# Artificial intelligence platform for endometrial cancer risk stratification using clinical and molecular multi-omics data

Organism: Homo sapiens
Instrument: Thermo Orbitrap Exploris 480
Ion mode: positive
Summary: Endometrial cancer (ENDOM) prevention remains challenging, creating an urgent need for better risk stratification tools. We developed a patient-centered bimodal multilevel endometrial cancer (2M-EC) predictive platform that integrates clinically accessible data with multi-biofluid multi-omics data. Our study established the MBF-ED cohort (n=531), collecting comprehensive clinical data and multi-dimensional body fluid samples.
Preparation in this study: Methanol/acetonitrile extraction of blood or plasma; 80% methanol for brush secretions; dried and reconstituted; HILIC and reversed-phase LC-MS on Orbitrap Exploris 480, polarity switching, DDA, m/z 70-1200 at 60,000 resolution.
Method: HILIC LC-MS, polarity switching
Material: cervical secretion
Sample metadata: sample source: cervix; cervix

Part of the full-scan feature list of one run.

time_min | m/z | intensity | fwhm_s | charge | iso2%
2.49 | 222.170 | 1.1e6 | 13 | - | -
2.49 | 576.377 | 5.3e5 | 17 | 2 | -
2.49 | 866.099 | 5.0e5 | 8 | - | -
2.49 | 358.227 | 4.2e5 | 7 | - | -
2.49 | 878.697 | 4.0e5 | 13 | - | -
2.49 | 583.411 | 3.7e5 | 5 | - | -
2.50 | 104.107 | 4.9e5 | 12 | - | -
2.50 | 168.066 | 4.0e5 | 20 | - | -
2.50 | 872.652 | 3.2e5 | 10 | - | -
2.51 | 696.437 | 2.7e6 | 14 | 1 | -
2.51 | 244.079 | 1.5e6 | 25 | - | -
2.51 | 901.626 | 7.6e5 | 14 | 2 | -
2.51 | 607.094 | 7.4e5 | 9 | 3 | -
2.51 | 876.683 | 6.6e5 | 14 | 1 | -
2.52 | 84.081 | 4.4e6 | 19 | - | -
2.52 | 138.055 | 1.1e6 | 15 | - | -
2.52 | 126.055 | 4.9e5 | 16 | - | -
2.52 | 332.259 | 4.4e5 | 12 | - | -
2.53 | 424.342 | 9.6e5 | 19 | - | -
2.53 | 777.562 | 6.6e5 | 14 | - | -
2.53 | 680.807 | 4.2e5 | 7 | 3 | -
2.53 | 874.667 | 3.4e5 | 10 | 1 | -
2.54 | 775.545 | 6.0e5 | 12 | - | -
2.54 | 846.636 | 5.4e5 | 17 | - | -
2.54 | 844.619 | 3.3e5 | 7 | - | -
2.55 | 338.050 | 9.9e5 | 28 | - | -
2.56 | 286.311 | 1.0e6 | 8 | 1 | -
2.56 | 177.044 | 8.0e5 | 28 | - | -
2.56 | 554.057 | 7.9e5 | 26 | - | -
2.56 | 80.050 | 3.4e5 | 17 | - | -
2.56 | 997.081 | 3.2e5 | 6 | - | -
2.57 | 144.066 | 7.4e5 | 26 | - | -
2.57 | 175.087 | 6.6e5 | 44 | - | -
2.57 | 876.070 | 3.7e5 | 16 | - | -
2.57 | 99.092 | 3.2e5 | 15 | - | -
2.58 | 818.606 | 2.7e6 | 13 | 1 | -
2.58 | 790.575 | 2.4e6 | 11 | 1 | -
2.58 | 751.546 | 1.5e6 | 12 | - | -
2.58 | 823.641 | 1.4e6 | 13 | - | -
2.58 | 776.558 | 1.4e6 | 15 | - | -
2.58 | 774.541 | 1.1e6 | 11 | - | -
2.58 | 848.653 | 1.1e6 | 15 | 1 | -
2.58 | 770.510 | 6.5e5 | 10 | 1 | -
2.58 | 598.086 | 4.3e5 | 7 | - | -
2.58 | 100.039 | 4.3e5 | 23 | - | -
2.58 | 780.590 | 3.9e5 | 10 | - | -
2.58 | 364.261 | 3.8e5 | 19 | - | -
2.58 | 680.472 | 3.7e5 | 10 | - | -
2.58 | 290.233 | 3.6e5 | 13 | - | -
2.58 | 854.567 | 3.5e5 | 12 | - | -
2.58 | 642.417 | 3.4e5 | 7 | 2 | -
2.58 | 228.232 | 3.3e5 | 9 | - | -
2.58 | 146.060 | 3.2e5 | 16 | - | -
2.60 | 204.087 | 1.1e6 | 24 | - | -
2.60 | 850.667 | 9.8e5 | 13 | 1 | -
2.60 | 772.523 | 7.4e5 | 7 | 1 | -
2.60 | 778.573 | 7.2e5 | 13 | 1 | -
2.60 | 272.295 | 5.8e5 | 5 | - | -
2.60 | 856.582 | 5.6e5 | 10 | - | -
2.60 | 862.630 | 5.2e5 | 8 | 1 | -
2.60 | 607.508 | 5.1e5 | 9 | - | -
2.60 | 607.061 | 3.8e5 | 5 | - | -
2.60 | 622.440 | 3.8e5 | 10 | - | -
2.60 | 222.097 | 3.6e5 | 9 | - | -
2.60 | 288.290 | 3.3e5 | 7 | - | -
2.60 | 864.645 | 3.1e5 | 10 | - | -
2.61 | 325.321 | 1.3e6 | 5 | 1 | -
2.61 | 622.105 | 1.0e6 | 7 | - | -
2.61 | 150.106 | 9.7e5 | 5 | - | -
2.61 | 817.591 | 5.4e5 | 15 | - | -
2.61 | 860.614 | 5.1e5 | 9 | 1 | -
2.61 | 74.060 | 4.6e5 | 3 | - | -
2.61 | 385.274 | 4.1e5 | 8 | - | -
2.61 | 609.524 | 3.9e5 | 15 | - | -
2.62 | 820.622 | 4.0e6 | 9 | 1 | -
2.62 | 748.527 | 3.6e6 | 11 | 1 | -
2.62 | 750.542 | 3.3e6 | 13 | - | -
2.62 | 822.636 | 2.8e6 | 10 | - | -
2.62 | 830.568 | 2.6e6 | 9 | 1 | -
2.62 | 752.558 | 2.5e6 | 12 | 1 | -
2.62 | 274.274 | 1.1e6 | 14 | - | -
2.62 | 89.843 | 8.7e5 | 11 | - | -
2.62 | 852.683 | 8.3e5 | 11 | 1 | -
2.62 | 88.290 | 7.0e5 | 8 | - | -
2.62 | 598.390 | 6.0e5 | 13 | - | -
2.62 | 597.751 | 5.2e5 | 5 | - | -
2.62 | 297.217 | 4.8e5 | 10 | - | -
2.62 | 85.175 | 4.5e5 | 9 | - | -
2.62 | 854.696 | 4.4e5 | 8 | - | -
2.62 | 611.539 | 4.3e5 | 12 | - | -
2.62 | 840.643 | 4.2e5 | 7 | - | -
2.62 | 88.402 | 4.1e5 | 6 | - | -
2.62 | 92.734 | 3.9e5 | 8 | - | -
2.63 | 89.619 | 1.4e6 | 9 | - | -
2.63 | 90.067 | 1.0e6 | 9 | - | -
2.63 | 764.559 | 6.8e5 | 9 | - | -
2.63 | 923.639 | 6.8e5 | 9 | 2 | -
2.63 | 181.101 | 6.3e5 | 5 | - | -
2.63 | 361.274 | 5.5e5 | 14 | - | -
2.63 | 887.610 | 5.4e5 | 7 | - | -
2.63 | 583.508 | 5.0e5 | 13 | - | -
2.63 | 336.053 | 4.5e5 | 21 | - | -
2.63 | 150.124 | 3.8e5 | 9 | - | -
2.63 | 151.120 | 3.7e5 | 13 | - | -
2.63 | 181.038 | 3.6e5 | 19 | - | -
2.63 | 908.078 | 3.6e5 | 9 | - | -
2.64 | 711.070 | 1.0e6 | 23 | - | -
2.64 | 356.119 | 8.9e5 | 34 | - | -
2.64 | 179.041 | 8.8e5 | 13 | - | -
2.64 | 746.510 | 8.5e5 | 11 | 1 | -
2.64 | 446.054 | 5.4e5 | 3 | - | -
2.64 | 444.057 | 4.9e5 | 15 | - | -
2.64 | 379.249 | 4.0e5 | 11 | - | -
2.65 | 713.067 | 1.4e6 | 28 | - | -
2.65 | 828.554 | 1.0e6 | 7 | 1 | -
2.65 | 340.047 | 8.8e5 | 22 | - | -
2.65 | 826.667 | 8.3e5 | 9 | - | -
2.65 | 839.634 | 7.5e5 | 8 | - | -
2.65 | 85.084 | 3.9e5 | 21 | - | -
2.66 | 400.342 | 3.3e6 | 17 | 1 | -
2.66 | 316.285 | 1.7e6 | 10 | - | -
2.66 | 200.237 | 1.6e6 | 6 | - | -
2.66 | 150.120 | 9.4e5 | 9 | - | -
2.66 | 242.284 | 7.9e5 | 4 | - | -
2.66 | 621.770 | 7.9e5 | 9 | - | -
2.66 | 924.641 | 7.7e5 | 4 | - | -
2.66 | 241.155 | 5.4e5 | 32 | - | -
2.66 | 790.536 | 5.1e5 | 6 | - | -
2.66 | 90.179 | 5.0e5 | 10 | - | -
2.66 | 285.047 | 4.9e5 | 11 | - | -
2.66 | 89.955 | 4.6e5 | 9 | - | -
2.66 | 195.123 | 4.5e5 | 50 | - | -
2.66 | 997.746 | 4.2e5 | 7 | - | -
2.66 | 909.622 | 3.4e5 | 3 | - | -
2.66 | 84.397 | 3.2e5 | 5 | - | -
2.67 | 244.264 | 2.0e6 | 7 | 1 | -
2.67 | 740.463 | 1.6e6 | 15 | 1 | 12
2.67 | 824.652 | 1.6e6 | 11 | 1 | -
2.67 | 805.555 | 1.5e6 | 10 | - | -
2.67 | 88.076 | 1.3e6 | 15 | - | -
2.67 | 712.068 | 1.0e6 | 22 | - | -
2.67 | 89.731 | 7.8e5 | 9 | - | -
2.67 | 819.073 | 5.7e5 | 17 | - | -
2.67 | 794.567 | 5.7e5 | 6 | - | -
2.67 | 740.559 | 4.5e5 | 13 | - | -
2.67 | 612.426 | 4.4e5 | 7 | - | -
2.67 | 908.742 | 4.4e5 | 19 | - | -
2.67 | 417.555 | 4.4e5 | 11 | - | -
2.68 | 86.953 | 3.2e6 | 10 | - | -
2.68 | 726.540 | 1.6e6 | 10 | - | -
2.68 | 873.075 | 7.5e5 | 16 | - | -
2.68 | 875.072 | 6.7e5 | 14 | - | -
2.68 | 636.446 | 6.6e5 | 7 | 3 | -
2.68 | 980.745 | 3.6e5 | 10 | - | -
2.70 | 798.636 | 3.1e6 | 9 | 1 | 20
2.70 | 280.264 | 2.1e6 | 11 | 1 | -
2.70 | 87.064 | 1.6e6 | 10 | - | -
2.70 | 114.091 | 1.0e6 | 12 | - | -
2.70 | 714.065 | 1.0e6 | 8 | - | -
2.70 | 298.274 | 7.3e5 | 11 | - | -
2.70 | 151.110 | 6.8e5 | 11 | - | -
2.70 | 85.399 | 6.5e5 | 9 | - | -
2.70 | 827.671 | 5.7e5 | 9 | - | -
2.70 | 822.541 | 5.2e5 | 9 | - | -
2.70 | 820.525 | 5.1e5 | 11 | - | -
2.70 | 663.453 | 4.9e5 | 5 | - | -
2.70 | 797.586 | 3.9e5 | 4 | 1 | -
2.70 | 598.892 | 3.9e5 | 9 | - | -
2.70 | 317.288 | 3.9e5 | 11 | - | -
2.70 | 85.511 | 3.8e5 | 7 | - | -
2.70 | 148.097 | 3.2e5 | 8 | - | -
2.71 | 804.551 | 3.0e6 | 9 | - | -
2.71 | 106.086 | 1.0e6 | 19 | - | -
2.71 | 152.117 | 9.1e5 | 13 | - | -
2.71 | 370.736 | 6.8e5 | 4 | - | -
2.71 | 434.397 | 4.8e5 | 6 | - | -
2.71 | 419.552 | 4.7e5 | 7 | - | -
2.71 | 756.590 | 3.9e5 | 6 | - | -
2.71 | 250.253 | 3.8e5 | 7 | - | -
2.71 | 362.151 | 3.5e5 | 8 | - | -
2.72 | 84.510 | 1.5e6 | 4 | - | -
2.72 | 910.074 | 1.1e6 | 4 | - | -
2.72 | 764.522 | 1.0e6 | 10 | 1 | -
2.72 | 245.077 | 7.7e5 | 9 | - | -
2.72 | 945.652 | 7.7e5 | 8 | 2 | -
2.72 | 727.546 | 6.7e5 | 12 | - | -
2.72 | 792.551 | 6.3e5 | 9 | - | -
2.72 | 623.503 | 6.3e5 | 6 | - | -
2.72 | 420.551 | 4.5e5 | 4 | - | -
2.72 | 123.055 | 4.0e5 | 19 | - | -
2.73 | 781.556 | 4.0e6 | 11 | - | -
2.73 | 87.177 | 3.6e6 | 9 | - | -
2.73 | 743.578 | 2.5e6 | 10 | - | -
2.73 | 87.401 | 2.5e6 | 9 | - | -
2.73 | 87.288 | 1.7e6 | 9 | - | -
2.73 | 87.512 | 1.1e6 | 9 | - | -
2.73 | 85.623 | 7.8e5 | 7 | - | -
2.73 | 754.573 | 7.2e5 | 13 | - | -
2.73 | 620.403 | 6.2e5 | 8 | - | -
2.73 | 755.541 | 6.1e5 | 9 | - | -
2.73 | 872.077 | 6.1e5 | 19 | - | -
2.73 | 998.414 | 6.0e5 | 15 | - | -
2.73 | 728.558 | 5.8e5 | 13 | - | -
2.73 | 625.519 | 5.0e5 | 12 | 1 | -
2.73 | 82.733 | 4.5e5 | 5 | - | -
2.73 | 585.523 | 4.1e5 | 12 | - | -
2.73 | 85.735 | 4.0e5 | 7 | - | -
2.73 | 220.108 | 3.7e5 | 34 | - | -
2.73 | 85.847 | 3.7e5 | 7 | - | -
2.74 | 772.583 | 2.7e6 | 7 | 1 | -
2.74 | 137.059 | 1.1e6 | 11 | - | -
2.74 | 552.060 | 1.0e6 | 19 | - | -
2.74 | 766.536 | 9.4e5 | 11 | 1 | -
2.74 | 771.572 | 7.1e5 | 9 | - | -
2.74 | 748.612 | 5.3e5 | 8 | - | -
2.74 | 909.410 | 5.1e5 | 8 | - | -
2.74 | 296.259 | 5.0e5 | 16 | - | -
2.74 | 203.082 | 4.6e5 | 30 | - | -
2.74 | 128.143 | 4.2e5 | 17 | - | -
2.74 | 607.060 | 3.7e5 | 9 | - | -
2.74 | 795.566 | 3.1e5 | 12 | - | -
2.75 | 334.274 | 1.3e6 | 17 | 1 | -
2.75 | 700.527 | 9.5e5 | 10 | - | -
2.75 | 150.121 | 7.6e5 | 14 | - | -
2.75 | 821.070 | 6.3e5 | 11 | - | -
2.75 | 283.202 | 4.1e5 | 7 | - | -
2.75 | 398.326 | 3.8e5 | 14 | - | -
2.75 | 72.081 | 3.4e5 | 14 | - | -
2.76 | 754.537 | 1.0e6 | 9 | - | -
2.76 | 239.176 | 9.2e5 | 5 | - | -
2.76 | 82.733 | 5.0e5 | 5 | - | -
2.76 | 778.535 | 5.0e5 | 11 | - | -
2.76 | 967.664 | 4.8e5 | 8 | 2 | -
2.76 | 304.323 | 4.4e5 | 7 | - | -
2.76 | 342.044 | 3.6e5 | 9 | - | -
2.76 | 80.050 | 3.1e5 | 9 | - | -
2.77 | 84.398 | 2.5e6 | 7 | - | -
2.77 | 84.510 | 1.8e6 | 5 | - | -
2.77 | 770.568 | 1.7e6 | 7 | - | -
2.77 | 746.567 | 1.5e6 | 7 | 1 | -
2.77 | 784.491 | 1.5e6 | 12 | 1 | -
2.77 | 84.621 | 9.9e5 | 7 | - | -
2.77 | 796.521 | 7.9e5 | 4 | - | -
2.77 | 601.519 | 7.0e5 | 10 | - | -
2.77 | 716.558 | 6.0e5 | 10 | - | -
2.77 | 821.736 | 5.2e5 | 10 | - | -
2.77 | 620.905 | 4.8e5 | 11 | - | -
2.77 | 84.062 | 4.7e5 | 7 | - | -
2.77 | 730.575 | 4.7e5 | 6 | - | -
2.77 | 304.277 | 4.4e5 | 9 | - | -
2.77 | 743.541 | 3.7e5 | 9 | - | -
2.77 | 702.541 | 3.6e5 | 7 | - | -
2.77 | 741.525 | 3.5e5 | 8 | - | -
2.78 | 188.201 | 3.1e6 | 6 | - | -
2.78 | 238.165 | 2.1e6 | 14 | 1 | -
2.78 | 232.191 | 1.1e6 | 12 | - | -
2.78 | 553.059 | 1.0e6 | 17 | - | -
2.78 | 599.503 | 5.8e5 | 12 | 1 | -
2.78 | 81.395 | 4.2e5 | 6 | - | -
2.78 | 148.039 | 3.6e5 | 15 | - | -
2.78 | 444.057 | 3.6e5 | 9 | - | -
2.78 | 817.743 | 3.4e5 | 7 | - | -
2.79 | 744.553 | 1.8e6 | 8 | 1 | -
2.79 | 790.559 | 1.5e6 | 8 | 1 | -
2.79 | 718.575 | 1.5e6 | 9 | 1 | -
2.79 | 186.222 | 5.8e5 | 5 | - | -
2.79 | 980.080 | 5.5e5 | 11 | - | -
2.79 | 603.534 | 4.8e5 | 12 | 1 | -
2.79 | 982.077 | 4.7e5 | 9 | - | -
2.79 | 284.295 | 4.1e5 | 8 | - | -
2.79 | 802.736 | 3.8e5 | 7 | - | -
2.79 | 776.573 | 3.4e5 | 7 | - | -
2.81 | 740.522 | 7.3e5 | 11 | - | -
2.81 | 742.538 | 7.3e5 | 8 | - | -
2.81 | 651.121 | 5.5e5 | 9 | 3 | -
2.81 | 575.503 | 3.7e5 | 7 | - | -
2.81 | 716.522 | 3.6e5 | 5 | - | -
2.82 | 730.538 | 2.6e6 | 7 | 1 | -
2.82 | 392.749 | 7.5e5 | 6 | - | -
2.82 | 820.405 | 6.4e5 | 13 | - | -
2.82 | 818.409 | 5.4e5 | 7 | - | -
2.82 | 401.262 | 5.1e5 | 7 | - | -
2.82 | 189.204 | 4.3e5 | 6 | - | -
2.82 | 169.061 | 3.4e5 | 11 | - | -
2.83 | 874.073 | 6.6e5 | 17 | - | -
2.83 | 446.054 | 4.2e5 | 9 | - | -
2.83 | 448.051 | 3.7e5 | 6 | - | -
2.84 | 202.217 | 3.0e6 | 6 | 1 | -
2.84 | 800.579 | 1.0e6 | 11 | - | -
2.84 | 718.537 | 3.4e5 | 5 | - | -
2.85 | 155.154 | 7.3e5 | 5 | - | -
2.85 | 706.537 | 5.3e5 | 8 | 1 | -
2.85 | 339.289 | 4.3e5 | 22 | - | -
2.85 | 981.412 | 4.0e5 | 5 | - | -
2.85 | 112.051 | 4.0e5 | 9 | - | -
2.85 | 704.522 | 3.5e5 | 8 | - | -
2.86 | 798.564 | 8.0e5 | 17 | - | -
2.86 | 773.551 | 7.6e5 | 7 | - | -
2.86 | 115.050 | 6.1e5 | 7 | - | -
2.86 | 686.442 | 3.6e5 | 8 | - | -
2.87 | 701.560 | 6.4e5 | 18 | - | -
2.87 | 550.063 | 4.2e5 | 7 | - | -
2.88 | 314.179 | 1.3e6 | 5 | - | -
2.88 | 715.064 | 1.0e6 | 20 | - | -
2.88 | 359.236 | 9.2e5 | 5 | - | -
2.88 | 445.186 | 8.9e5 | 7 | - | -
2.88 | 286.184 | 8.4e5 | 4 | - | -
2.88 | 551.062 | 7.3e5 | 18 | - | -
2.88 | 285.200 | 6.9e5 | 5 | - | -
2.88 | 239.149 | 4.4e5 | 9 | - | -
2.88 | 288.290 | 4.4e5 | 11 | - | -
2.88 | 411.231 | 4.1e5 | 3 | - | -
2.89 | 788.544 | 2.2e6 | 8 | 1 | -
2.89 | 772.549 | 1.7e6 | 7 | - | -
2.89 | 359.200 | 8.9e5 | 8 | - | -
2.89 | 313.155 | 5.6e5 | 5 | - | -
2.89 | 802.070 | 4.5e5 | 4 | - | -
2.90 | 110.035 | 7.3e5 | 10 | - | -
2.90 | 455.350 | 6.8e5 | 9 | - | -
2.90 | 127.050 | 5.7e5 | 11 | - | -
2.90 | 822.399 | 4.4e5 | 5 | - | -
2.92 | 129.066 | 6.8e5 | 44 | - | -
2.92 | 819.738 | 6.5e5 | 25 | - | -
2.92 | 159.048 | 4.3e5 | 5 | - | -
2.93 | 114.059 | 2.4e6 | 3 | - | -
2.93 | 176.074 | 1.6e6 | 7 | - | -
2.93 | 119.035 | 8.8e5 | 10 | - | -
2.93 | 198.149 | 6.5e5 | 9 | - | -
2.93 | 555.056 | 4.6e5 | 25 | - | -
2.93 | 85.084 | 3.3e5 | 42 | - | -
2.93 | 178.072 | 3.3e5 | 7 | - | -
2.94 | 137.040 | 2.3e6 | 4 | - | -
2.94 | 301.158 | 8.8e5 | 7 | - | -
2.94 | 709.072 | 3.7e5 | 6 | - | -
2.95 | 126.022 | 4.4e6 | 6 | - | -
2.95 | 250.105 | 3.1e6 | 5 | - | -
2.95 | 225.160 | 1.5e6 | 7 | - | -
2.95 | 154.017 | 1.4e6 | 5 | - | -
2.95 | 181.053 | 7.7e5 | 4 | - | -
2.95 | 435.333 | 6.6e5 | 10 | - | -
2.95 | 873.546 | 6.0e5 | 15 | - | -
2.95 | 666.131 | 5.6e5 | 7 | 3 | -
2.95 | 1011.691 | 5.2e5 | 7 | 2 | -
2.95 | 345.221 | 5.1e5 | 4 | - | -
2.95 | 245.150 | 4.2e5 | 5 | - | -
2.95 | 642.918 | 3.9e5 | 10 | - | -
2.95 | 159.077 | 3.8e5 | 9 | - | -
2.95 | 608.386 | 3.7e5 | 5 | - | -
2.95 | 774.494 | 3.4e5 | 6 | - | -
2.96 | 230.248 | 3.8e6 | 9 | 1 | -
2.96 | 213.955 | 3.4e6 | 4 | - | -
2.96 | 282.191 | 2.6e6 | 9 | - | -
2.96 | 180.033 | 2.3e6 | 3 | - | -
2.96 | 388.946 | 2.3e6 | 3 | - | -
2.96 | 229.929 | 1.8e6 | 3 | - | -
2.96 | 175.999 | 1.7e6 | 2 | - | -
2.96 | 211.997 | 1.6e6 | 3 | - | -
2.96 | 244.080 | 1.6e6 | 6 | - | -
2.96 | 372.972 | 1.5e6 | 3 | - | -
2.96 | 814.560 | 1.3e6 | 9 | 1 | -
2.96 | 456.289 | 1.2e6 | 7 | 1 | -
2.96 | 404.920 | 1.1e6 | 3 | - | -
2.96 | 148.004 | 7.8e5 | 2 | - | -
2.96 | 227.971 | 6.9e5 | 3 | - | -
2.96 | 311.040 | 6.1e5 | 3 | - | -
2.96 | 558.245 | 5.7e5 | 4 | - | -
2.96 | 196.064 | 5.5e5 | 6 | - | -
2.96 | 266.089 | 5.0e5 | 9 | - | -
2.96 | 373.215 | 3.8e5 | 7 | - | -
2.96 | 652.412 | 3.6e5 | 40 | - | -
2.96 | 209.173 | 3.5e5 | 65 | - | -
2.97 | 828.514 | 2.2e6 | 9 | 1 | -
2.97 | 226.159 | 1.7e6 | 7 | - | -
2.97 | 372.311 | 1.4e6 | 11 | 1 | -
2.97 | 802.595 | 1.1e6 | 5 | 1 | -
2.97 | 289.058 | 7.2e5 | 2 | - | -
2.97 | 137.059 | 7.1e5 | 11 | - | -
2.97 | 842.589 | 6.3e5 | 7 | - | -
2.97 | 916.568 | 6.2e5 | 19 | - | -
2.97 | 799.567 | 3.8e5 | 13 | - | -
2.97 | 237.196 | 3.7e5 | 51 | - | -
2.98 | 774.565 | 1.4e6 | 9 | - | -
2.98 | 566.402 | 1.2e6 | 5 | - | -
2.98 | 680.472 | 1.2e6 | 5 | 3 | -
2.98 | 695.816 | 9.5e5 | 8 | - | -
2.98 | 801.583 | 6.3e5 | 6 | - | -
2.98 | 656.453 | 5.0e5 | 7 | 3 | -
2.98 | 675.543 | 4.3e5 | 5 | - | -
2.98 | 782.531 | 4.3e5 | 3 | - | -
2.98 | 99.043 | 3.8e5 | 7 | - | -
2.98 | 820.596 | 3.7e5 | 6 | - | -
2.99 | 152.022 | 2.7e6 | 8 | - | -
2.99 | 175.002 | 1.3e6 | 3 | - | -
2.99 | 228.129 | 1.3e6 | 7 | - | -
2.99 | 249.107 | 1.2e6 | 3 | - | -
2.99 | 475.325 | 1.2e6 | 8 | - | -
2.99 | 423.275 | 1.2e6 | 7 | - | -
2.99 | 642.417 | 7.3e5 | 13 | - | -
2.99 | 361.208 | 5.7e5 | 7 | - | -
2.99 | 181.010 | 5.6e5 | 3 | - | -
